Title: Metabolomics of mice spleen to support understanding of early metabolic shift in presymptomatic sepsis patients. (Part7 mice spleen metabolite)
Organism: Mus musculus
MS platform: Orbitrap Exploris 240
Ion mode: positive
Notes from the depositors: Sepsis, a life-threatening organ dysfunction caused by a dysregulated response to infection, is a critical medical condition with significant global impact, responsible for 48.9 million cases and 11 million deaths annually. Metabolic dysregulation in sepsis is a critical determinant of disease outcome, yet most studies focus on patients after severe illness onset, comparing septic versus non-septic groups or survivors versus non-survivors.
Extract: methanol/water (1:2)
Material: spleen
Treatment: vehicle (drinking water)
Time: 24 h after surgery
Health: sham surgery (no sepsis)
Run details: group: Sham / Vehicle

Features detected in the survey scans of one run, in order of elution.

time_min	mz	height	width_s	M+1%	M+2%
6.66	171.113	7.7e5	3	-	-
6.66	771.302	6.9e5	3	-	-
6.66	575.778	6.3e5	2	-	-
6.66	771.160	5.2e5	4	-	-
6.66	771.016	5.1e5	3	-	-
6.66	659.633	4.6e5	3	-	-
6.66	888.007	4.2e5	3	-	-
6.66	771.589	3.4e5	3	-	-
6.66	726.137	3.2e5	3	-	-
6.67	956.816	1.7e6	3	164	-
6.67	290.150	1.6e6	3	-	-
6.67	566.276	9.7e5	3	59	-
6.67	375.203	9.4e5	3	-	-
6.67	720.146	7.8e5	3	-	-
6.67	207.057	5.3e5	3	-	-
6.67	651.746	4.3e5	3	-	-
6.67	466.272	3.9e5	2	-	-
6.67	679.866	3.7e5	3	57	-
6.67	719.896	3.3e5	3	130	-
6.69	813.679	2.3e6	3	46	-
6.69	918.473	1.9e6	3	151	-
6.69	710.906	1.4e6	3	83	-
6.69	185.128	1.2e6	4	-	-
6.69	157.133	1.0e6	4	-	-
6.69	591.302	7.2e5	3	-	-
6.69	651.346	7.0e5	4	-	-
6.69	546.386	6.5e5	2	-	-
6.69	651.546	6.5e5	3	-	-
6.69	560.844	5.3e5	3	-	-
6.69	630.359	4.2e5	2	-	-
6.69	694.743	3.4e5	3	-	-
6.70	241.094	1.9e6	3	-	-
6.70	480.251	1.7e6	3	51	-
6.70	267.134	1.7e6	3	-	-
6.70	160.076	1.4e6	3	-	-
6.70	224.083	8.8e5	2	-	-
6.70	609.656	6.9e5	3	113	-
6.70	289.116	6.2e5	3	-	-
6.70	474.273	6.1e5	3	-	-
6.70	366.202	5.7e5	2	-	-
6.70	592.314	4.7e5	3	-	-
6.70	255.110	3.6e5	3	-	-
6.71	332.218	8.5e5	3	-	-
6.71	788.909	7.2e5	2	107	-
6.71	412.209	5.9e5	3	-	-
6.71	749.411	3.8e5	3	-	-
6.71	496.291	3.8e5	3	-	-
6.71	267.180	3.6e5	6	-	-
6.71	884.803	3.4e5	3	109	-
6.71	768.424	3.0e5	2	91	-
6.72	520.333	2.4e6	3	28	-
6.72	275.160	2.3e6	3	-	-
6.72	237.123	1.0e6	3	-	-
6.72	664.105	1.0e6	3	-	-
6.72	419.209	8.8e5	3	-	-
6.72	297.142	7.4e5	3	-	-
6.72	527.314	6.8e5	3	-	-
6.72	799.675	5.7e5	2	53	-
6.72	799.925	5.3e5	5	-	-
6.72	628.663	5.1e5	3	140	-
6.72	285.121	3.8e5	5	-	-
6.72	664.606	3.5e5	3	-	-
6.72	73.065	3.2e5	5	-	-
6.73	378.202	2.5e6	3	18	-
6.73	582.786	1.6e6	3	58	-
6.73	407.265	1.3e6	3	22	-
6.73	817.433	7.6e5	3	73	-
6.73	275.112	7.4e5	7	-	-
6.73	357.214	7.2e5	3	-	-
6.73	259.105	6.9e5	3	-	-
6.73	240.180	6.7e5	2	-	-
6.73	817.183	6.0e5	3	125	-
6.73	186.149	5.5e5	3	-	-
6.73	713.422	4.9e5	3	-	-
6.73	654.149	4.7e5	3	-	-
6.73	654.349	4.0e5	3	-	-
6.73	612.697	3.9e5	3	82	-
6.73	309.181	3.8e5	3	-	-
6.73	578.339	3.3e5	2	-	-
6.73	229.154	3.2e5	4	-	-
6.73	779.331	3.1e5	3	-	-
6.73	453.283	3.0e5	3	-	-
6.73	223.154	3.0e5	13	-	-
6.73	779.205	2.6e5	4	-	-
6.74	649.380	1.6e6	3	75	-
6.74	318.181	1.1e6	3	-	-
6.74	400.184	9.2e5	3	-	-
6.74	283.126	8.6e5	3	-	-
6.74	306.191	3.2e5	3	-	-
6.74	794.463	3.1e5	3	-	-
6.74	473.279	2.9e5	3	-	-
6.74	794.337	2.8e5	5	-	-
6.74	243.134	2.6e5	3	-	-
6.75	243.170	2.1e6	3	-	-
6.75	490.246	2.0e6	3	51	-
6.75	273.121	9.4e5	3	-	-
6.75	132.102	5.9e5	3	-	-
6.75	340.260	5.3e5	3	-	-
6.75	206.154	4.8e5	3	-	-
6.75	164.074	4.3e5	3	-	-
6.75	123.117	3.5e5	4	-	-
6.75	277.121	3.4e5	3	-	-
6.75	302.149	3.2e5	3	-	-
6.75	787.962	3.0e5	3	-	-
6.75	900.669	2.8e5	3	-	-
6.76	490.290	1.1e6	4	55	-
6.76	180.102	8.2e5	4	-	-
6.76	331.650	8.0e5	3	-	-
6.76	158.081	3.6e5	3	-	-
6.76	662.293	3.3e5	3	-	-
6.76	788.086	3.1e5	5	-	-
6.76	416.230	2.7e5	3	-	-
6.76	425.276	2.6e5	3	-	-
6.77	605.406	1.9e6	3	66	-
6.77	528.790	1.4e6	3	60	-
6.77	193.143	1.1e6	5	11	-
6.77	309.144	7.6e5	3	-	-
6.77	291.134	7.2e5	3	-	-
6.77	403.940	6.3e5	3	-	-
6.77	315.105	4.8e5	5	-	-
6.77	319.106	4.7e5	2	-	-
6.77	117.091	4.2e5	5	-	-
6.77	362.208	3.9e5	5	-	-
6.77	310.150	3.8e5	5	-	-
6.77	233.102	3.8e5	5	-	-
6.77	187.096	3.0e5	3	-	-
6.78	564.359	1.7e6	3	24	-
6.78	333.156	1.2e6	3	-	-
6.78	355.138	1.1e6	3	-	-
6.78	413.276	1.0e6	3	-	-
6.78	444.277	7.9e5	3	-	-
6.78	435.257	7.0e5	3	-	-
6.78	167.107	4.6e5	9	-	-
6.78	185.117	4.2e5	3	-	-
6.78	489.790	3.5e5	3	-	-
6.78	743.866	2.6e5	3	73	-
6.78	707.921	2.6e5	3	-	-
6.80	572.814	2.3e6	3	58	-
6.80	527.753	1.2e6	3	59	-
6.80	401.276	1.2e6	4	15	-
6.80	347.171	8.8e5	3	-	-
6.80	215.125	6.6e5	5	-	-
6.80	483.964	6.0e5	3	80	-
6.80	423.258	4.4e5	4	-	-
6.80	763.195	4.3e5	4	-	-
6.80	595.848	3.9e5	3	-	-
6.80	872.222	3.6e5	5	-	-
6.80	871.935	3.0e5	3	-	-
6.80	725.442	2.9e5	3	-	-
6.81	330.239	2.2e6	3	-	-
6.81	299.137	8.3e5	3	-	-
6.81	872.077	3.8e5	4	-	-
6.81	763.070	3.1e5	5	51	-
6.81	763.320	2.8e5	5	-	-
6.82	318.181	1.9e6	3	17	-
6.82	415.303	1.1e6	3	-	-
6.82	295.129	1.0e6	3	-	-
6.82	679.875	9.2e5	3	73	-
6.82	660.602	6.5e5	3	-	-
6.82	352.221	6.3e5	3	-	-
6.82	496.313	5.4e5	3	-	-
6.82	817.184	4.5e5	3	-	-
6.82	817.329	4.5e5	4	-	-
6.82	660.351	4.0e5	3	127	-
6.82	817.040	3.3e5	5	-	-
6.82	455.227	3.1e5	4	-	-
6.82	953.213	3.0e5	3	90	-
6.82	817.614	2.9e5	3	-	-
6.83	608.385	1.4e6	3	-	-
6.83	573.283	9.3e5	3	72	-
6.83	433.245	8.0e5	3	-	-
6.83	612.106	6.7e5	3	-	-
6.83	350.207	5.7e5	3	-	-
6.83	817.471	5.3e5	3	-	-
6.83	271.108	5.3e5	3	-	-
6.83	267.168	5.2e5	2	-	-
6.83	595.975	4.3e5	2	-	-
6.83	372.189	4.2e5	3	-	-
6.83	780.571	4.1e5	3	-	-
6.83	953.381	3.9e5	3	-	-
6.83	612.413	3.7e5	3	-	-
6.83	880.133	3.0e5	3	124	-
6.83	973.558	2.8e5	3	-	-
6.83	892.079	2.7e5	3	-	-
6.83	834.764	2.6e5	3	-	-
6.83	824.471	2.6e5	3	-	-
6.84	557.334	2.4e6	2	34	-
6.84	210.110	1.9e6	3	-	-
6.84	316.223	1.0e6	3	-	-
6.84	905.510	9.8e5	3	107	-
6.84	605.120	9.0e5	3	-	-
6.84	761.644	7.5e5	3	-	-
6.84	188.128	6.6e5	3	-	-
6.84	639.328	5.6e5	3	-	-
6.84	611.336	4.4e5	3	-	-
6.84	332.218	3.9e5	3	-	-
6.84	120.081	3.9e5	2	-	-
6.84	317.126	3.9e5	3	-	-
6.84	153.091	3.5e5	5	-	-
6.84	379.095	3.5e5	3	-	-
